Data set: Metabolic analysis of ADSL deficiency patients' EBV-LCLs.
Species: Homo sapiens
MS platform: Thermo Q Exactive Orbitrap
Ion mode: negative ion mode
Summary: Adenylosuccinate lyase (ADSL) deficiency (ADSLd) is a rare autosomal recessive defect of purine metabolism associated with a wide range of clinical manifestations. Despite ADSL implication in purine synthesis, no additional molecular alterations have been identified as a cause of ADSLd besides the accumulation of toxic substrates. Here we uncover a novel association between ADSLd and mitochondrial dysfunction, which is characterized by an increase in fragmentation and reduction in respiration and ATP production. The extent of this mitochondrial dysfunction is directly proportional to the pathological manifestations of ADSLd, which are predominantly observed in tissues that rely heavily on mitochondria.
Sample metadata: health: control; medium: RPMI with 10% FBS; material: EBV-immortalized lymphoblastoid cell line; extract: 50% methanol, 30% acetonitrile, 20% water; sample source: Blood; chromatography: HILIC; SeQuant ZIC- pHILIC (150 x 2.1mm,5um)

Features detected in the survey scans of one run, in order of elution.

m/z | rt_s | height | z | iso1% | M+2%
250.093 | 643 | 2.4e5 | - | - | -
321.088 | 643 | 2.0e5 | - | - | -
234.979 | 643 | 1.5e5 | - | - | -
196.867 | 643 | 1.4e5 | - | - | -
306.018 | 643 | 1.3e5 | - | - | -
121.041 | 644 | 7.6e5 | 1 | 8 | -
146.054 | 644 | 6.6e5 | - | - | -
80.965 | 644 | 4.8e5 | - | - | -
129.019 | 644 | 4.1e5 | - | - | -
146.034 | 644 | 3.9e5 | - | - | -
146.067 | 644 | 3.4e5 | - | - | -
357.135 | 644 | 3.0e5 | - | - | -
145.998 | 644 | 2.9e5 | - | - | -
331.046 | 644 | 2.7e5 | - | - | -
110.025 | 644 | 1.6e5 | - | - | -
258.038 | 644 | 6.6e4 | - | - | -
186.026 | 644 | 6.4e4 | - | - | -
331.056 | 644 | 6.3e4 | - | - | -
129.092 | 645 | 7.4e5 | 1 | 11 | -
293.099 | 645 | 6.8e5 | 1 | 9 | -
146.036 | 645 | 6.4e5 | - | - | -
146.066 | 645 | 5.9e5 | 1 | 14 | -
809.157 | 645 | 5.4e5 | 1 | 36 | -
100.041 | 645 | 3.7e5 | - | - | -
146.095 | 645 | 3.7e5 | - | - | -
146.059 | 645 | 3.3e5 | - | - | -
146.032 | 645 | 3.2e5 | - | - | -
484.117 | 645 | 2.6e5 | - | - | -
831.138 | 645 | 2.3e5 | 1 | 22 | -
71.014 | 645 | 1.9e5 | - | - | -
141.067 | 645 | 1.4e5 | - | - | -
139.076 | 645 | 9.3e4 | - | - | -
157.014 | 645 | 6.5e4 | - | - | -
98.025 | 646 | 7.0e5 | - | - | -
146.060 | 646 | 3.2e5 | - | - | -
184.002 | 646 | 2.1e5 | - | - | -
145.995 | 646 | 1.9e5 | - | - | -
145.999 | 646 | 1.8e5 | - | - | -
244.023 | 646 | 1.0e5 | - | - | -
632.205 | 646 | 5.7e4 | - | - | -
103.999 | 648 | 7.2e5 | - | - | -
191.020 | 648 | 6.9e5 | - | - | -
231.062 | 648 | 6.8e5 | - | - | -
101.024 | 648 | 4.9e5 | - | - | -
146.075 | 648 | 2.3e5 | - | - | -
146.069 | 648 | 1.8e5 | - | - | -
146.014 | 648 | 1.7e5 | - | - | -
266.005 | 648 | 9.2e4 | - | - | -
103.053 | 648 | 9.1e4 | - | - | -
359.045 | 649 | 2.5e5 | - | - | -
506.098 | 649 | 2.1e5 | - | - | -
383.084 | 649 | 1.8e5 | - | - | -
261.073 | 650 | 5.9e5 | - | - | -
267.072 | 650 | 3.8e5 | - | - | -
243.062 | 650 | 3.3e5 | - | - | -
471.106 | 650 | 2.5e5 | - | - | -
200.986 | 650 | 1.3e5 | - | - | -
528.081 | 650 | 1.2e5 | - | - | -
684.085 | 650 | 1.0e5 | - | - | -
302.100 | 650 | 8.6e4 | - | - | -
361.103 | 650 | 6.3e4 | - | - | -
320.011 | 651 | 5.7e5 | - | - | -
107.934 | 651 | 2.8e5 | - | - | -
184.061 | 651 | 2.3e5 | - | - | -
127.077 | 651 | 1.8e5 | - | - | -
397.989 | 651 | 9.8e4 | - | - | -
261.029 | 651 | 8.5e4 | - | - | -
183.078 | 651 | 6.1e4 | - | - | -
200.057 | 651 | 6.0e4 | - | - | -
167.071 | 651 | 5.6e4 | - | - | -
76.970 | 653 | 3.8e5 | - | - | -
208.020 | 653 | 3.7e5 | - | - | -
273.992 | 653 | 1.7e5 | - | - | -
236.030 | 653 | 1.3e5 | - | - | -
217.072 | 653 | 1.0e5 | - | - | -
140.919 | 653 | 8.7e4 | - | - | -
170.082 | 653 | 8.6e4 | - | - | -
231.024 | 653 | 7.9e4 | - | - | -
245.067 | 653 | 7.1e4 | - | - | -
216.088 | 653 | 6.6e4 | - | - | -
114.937 | 653 | 5.6e4 | - | - | -
104.035 | 654 | 7.1e5 | - | - | -
95.980 | 654 | 6.1e5 | - | - | -
78.919 | 654 | 1.5e5 | - | - | -
96.985 | 654 | 1.5e5 | - | - | -
225.100 | 654 | 1.4e5 | - | - | -
142.917 | 654 | 1.1e5 | - | - | -
154.062 | 654 | 9.4e4 | - | - | -
388.014 | 654 | 7.9e4 | - | - | -
140.986 | 654 | 6.3e4 | - | - | -
269.103 | 654 | 5.9e4 | - | - | -
154.947 | 655 | 2.8e5 | - | - | -
173.957 | 655 | 2.3e5 | - | - | -
232.925 | 655 | 2.0e5 | - | - | -
174.955 | 655 | 1.6e5 | - | - | -
162.960 | 655 | 1.5e5 | - | - | -
201.077 | 655 | 1.4e5 | - | - | -
350.041 | 655 | 1.2e5 | - | - | -
118.051 | 655 | 1.2e5 | - | - | -
193.018 | 655 | 9.9e4 | - | - | -
